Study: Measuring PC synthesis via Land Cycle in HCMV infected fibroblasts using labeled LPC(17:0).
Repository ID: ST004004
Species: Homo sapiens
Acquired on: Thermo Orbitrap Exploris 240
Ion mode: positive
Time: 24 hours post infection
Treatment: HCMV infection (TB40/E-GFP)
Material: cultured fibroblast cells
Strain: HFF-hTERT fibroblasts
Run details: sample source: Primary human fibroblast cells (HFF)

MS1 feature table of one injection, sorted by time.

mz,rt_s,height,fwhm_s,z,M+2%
785.6047,638,7.5e4,6,-,-
769.6308,639,4.1e5,6,1,12
834.7537,639,1.8e5,7,1,-
1473.0525,640,7.0e4,10,1,-
802.6911,640,6.0e4,10,1,-
209.1171,641,3.8e5,3,-,-
836.7691,642,5.5e5,9,1,-
832.8107,642,2.1e5,5,1,23
794.7223,642,5.9e4,10,-,-
731.6907,643,2.5e5,5,1,-
757.6307,643,2.2e5,9,1,-
521.5291,643,2.2e5,5,1,-
748.7170,643,1.7e5,5,1,-
538.5556,643,1.3e5,9,1,-
543.5110,643,1.3e5,5,1,-
713.6801,643,1.1e5,5,-,-
714.6833,643,8.9e4,3,-,-
773.6049,643,6.1e4,8,-,-
1276.3533,644,2.3e5,4,1,-
559.5447,644,1.4e5,7,1,-
576.5712,644,1.3e5,8,1,-
780.7794,645,3.8e5,5,1,15
736.7537,645,3.5e5,4,1,14
802.7613,645,1.2e5,5,1,-
758.7353,645,1.0e5,4,1,-
881.8993,645,7.2e4,3,1,-
837.8733,645,6.9e4,3,-,-
838.7849,645,6.5e5,5,1,21
759.6466,645,3.4e5,4,1,15
797.7413,645,7.7e4,7,-,-
581.5266,645,6.5e4,9,-,-
795.6463,647,2.5e5,7,1,21
832.7379,647,9.0e4,7,1,-
874.7844,648,6.0e5,7,1,20
824.7693,648,5.2e5,7,1,18
209.1172,648,4.4e5,21,-,-
745.6311,648,1.6e5,5,1,-
860.7686,648,1.5e5,7,1,-
565.5747,648,6.8e4,10,-,-
730.7431,649,6.7e4,5,-,-
748.7532,649,1.1e5,5,1,-
699.6494,651,5.9e4,31,-,-
783.6463,652,3.7e5,7,1,16
564.5712,652,1.5e5,10,-,-
820.7380,652,1.2e5,8,1,-
547.5447,653,1.9e5,10,1,-
817.7101,653,1.0e5,12,-,-
569.5266,653,9.5e4,8,-,-
799.6202,653,7.7e4,7,1,-
892.7374,654,3.5e5,5,1,-
976.8318,654,1.6e5,6,1,-
897.6927,654,8.0e4,6,1,-
602.5870,655,1.0e5,5,1,-
585.5604,655,8.9e4,5,1,-
794.7949,656,1.0e5,5,1,-
1475.0676,656,6.6e4,10,1,-
836.7688,657,4.6e5,5,1,-
808.7380,657,2.9e5,5,1,-
787.6202,657,1.8e5,5,-,-
750.7688,657,1.4e5,5,1,-
822.7538,657,1.1e5,5,1,-
225.1961,657,7.5e4,137,-,-
607.5657,657,6.6e4,8,-,-
495.4407,657,5.8e4,4,-,-
846.8263,657,5.7e4,3,-,-
769.6730,657,5.6e4,13,-,-
900.8002,659,1.5e5,12,1,-
888.8002,660,5.0e5,8,1,22
1350.3721,660,2.5e5,4,1,109
816.7065,660,2.3e5,11,-,-
838.7849,661,6.3e5,9,1,18
759.6464,661,2.4e5,9,1,14
809.6620,661,2.4e5,8,1,21
762.7689,661,2.3e5,5,1,16
756.6977,661,1.6e5,9,1,-
744.7586,661,1.1e5,4,1,-
796.7380,661,1.0e5,9,-,-
784.7508,661,1.0e5,4,-,-
785.7541,661,8.5e4,3,-,-
863.8889,661,8.1e4,4,-,-
846.7532,661,6.9e4,7,1,-
535.5448,663,4.4e5,5,1,-
552.5713,663,2.4e5,7,1,-
557.5265,663,2.0e5,6,1,-
1028.9568,665,1.1e5,4,1,-
1050.9391,665,8.5e4,4,1,-
807.7202,665,5.8e4,5,-,-
834.7535,666,4.8e5,4,1,-
813.6358,666,2.9e5,5,1,-
849.7725,666,1.3e5,5,-,-
867.8139,666,9.4e4,7,-,-
521.4564,666,8.5e4,6,-,-
842.7218,666,8.3e4,7,1,-
578.5868,667,5.7e5,5,1,-
583.5422,667,2.6e5,4,1,-
662.6806,667,1.4e5,5,1,-
831.7256,667,8.4e4,14,-,-
918.8104,667,7.3e4,9,1,-
561.5602,668,6.6e5,5,1,7
868.7373,668,1.1e5,9,1,-
952.8312,668,5.9e4,7,1,-
759.7216,669,1.5e5,4,1,-
860.8418,669,1.1e5,4,1,-
808.8108,669,1.1e5,5,1,-
546.3595,669,6.1e4,38,-,-
786.7663,669,6.1e4,4,-,-
850.7848,670,5.0e5,7,1,-
822.7534,670,3.0e5,7,1,-
801.6357,670,1.9e5,7,1,-
764.7845,670,1.9e5,5,1,-
776.7483,670,1.1e5,4,-,-
936.7998,671,1.7e5,6,1,-
358.3679,671,6.9e4,39,-,-
899.7083,672,5.8e5,5,1,20
964.8314,672,2.6e5,6,1,33
915.6822,672,1.6e5,5,1,-
921.7637,672,7.3e4,8,-,-
785.7371,672,5.8e4,5,-,-
566.5867,673,1.5e5,5,1,-
830.7222,673,1.4e5,12,-,-
914.8157,673,9.1e4,17,-,-
823.6776,674,6.5e5,8,1,15
863.6897,674,3.3e5,5,1,26
888.8002,674,3.3e5,12,1,-
950.7948,674,2.7e5,5,1,25
549.5603,674,1.7e5,6,1,-
922.7638,674,1.5e5,4,1,-
587.5760,674,1.3e5,6,1,-
604.6025,674,1.3e5,7,1,-
571.5423,674,1.2e5,6,-,-
609.5577,674,6.5e4,6,-,-
776.7848,674,6.3e4,4,-,-
885.6715,675,3.9e5,5,1,29
838.7846,675,3.6e5,5,1,21
810.7535,675,2.3e5,10,1,13
860.7688,675,1.6e5,8,1,-
839.6511,675,1.6e5,6,1,-
907.7269,675,1.3e5,5,1,-
789.6357,675,1.3e5,5,1,-
547.4719,675,5.9e4,7,-,-
1424.3905,677,1.5e5,4,1,-
720.6647,677,7.5e4,4,-,-
369.3515,678,2.1e5,5,-,-
641.5264,678,7.2e4,4,-,-
848.7687,679,2.9e5,7,1,-
617.5265,679,2.0e5,5,1,-
827.6516,679,1.8e5,7,1,-
696.6647,679,8.0e4,5,1,-
472.2175,679,5.6e4,53,-,-
700.2518,680,6.4e4,30,-,-
856.7379,680,5.6e4,18,-,-
592.6024,682,1.8e5,5,1,-
575.5759,682,1.4e5,6,-,-
576.5794,682,9.8e4,4,-,-
778.8003,682,7.9e4,4,-,-
815.6515,683,4.9e5,6,1,15
850.7846,683,3.4e5,6,1,-
822.7366,683,1.1e5,3,-,-
869.8255,683,8.6e4,9,-,-
884.6541,683,6.7e4,3,-,-
875.7084,684,3.7e5,6,1,18
952.8313,684,1.8e5,11,-,-
523.4720,684,1.4e5,5,1,-
867.6647,684,1.3e5,5,1,-
912.7999,684,1.3e5,5,1,-
891.6820,684,9.5e4,6,-,-
521.4561,684,7.5e4,7,-,-
488.3369,684,6.9e4,35,-,-
660.3527,684,6.6e4,49,-,-
940.8325,685,1.5e5,8,1,-
915.8189,685,6.3e4,28,-,-
635.4644,685,6.2e4,28,-,-
837.6928,686,3.2e5,9,1,21
875.7873,686,1.1e5,7,-,-
854.6696,686,6.3e4,5,-,-
812.7818,686,5.9e4,3,-,-
543.4295,686,5.7e4,15,-,-
916.8312,686,6.3e5,11,1,27
928.8311,686,3.1e5,10,1,-
849.6928,686,1.6e5,7,1,-
790.8002,686,1.0e5,5,1,-
467.2210,686,8.1e4,94,-,-
772.7893,686,5.7e4,3,-,-
844.7374,687,5.9e5,8,1,11
1056.9880,687,1.4e5,6,1,-
1078.9705,687,8.8e4,5,-,-
787.6776,688,6.9e5,9,1,12
917.6979,688,4.9e5,10,1,19
853.8037,688,1.8e5,9,-,-
968.7687,688,9.8e4,4,-,-
1038.9770,688,6.1e4,4,-,-
853.6666,688,6.1e4,12,-,-
938.8153,689,5.5e5,6,1,-
923.7792,689,2.5e5,5,1,24
824.7692,689,1.9e5,9,1,-
803.6514,689,1.2e5,7,1,-
381.2974,689,1.1e5,6,-,-
599.5032,689,6.0e4,4,-,-
746.5689,689,5.6e4,12,-,-
969.7115,689,5.6e4,7,-,-
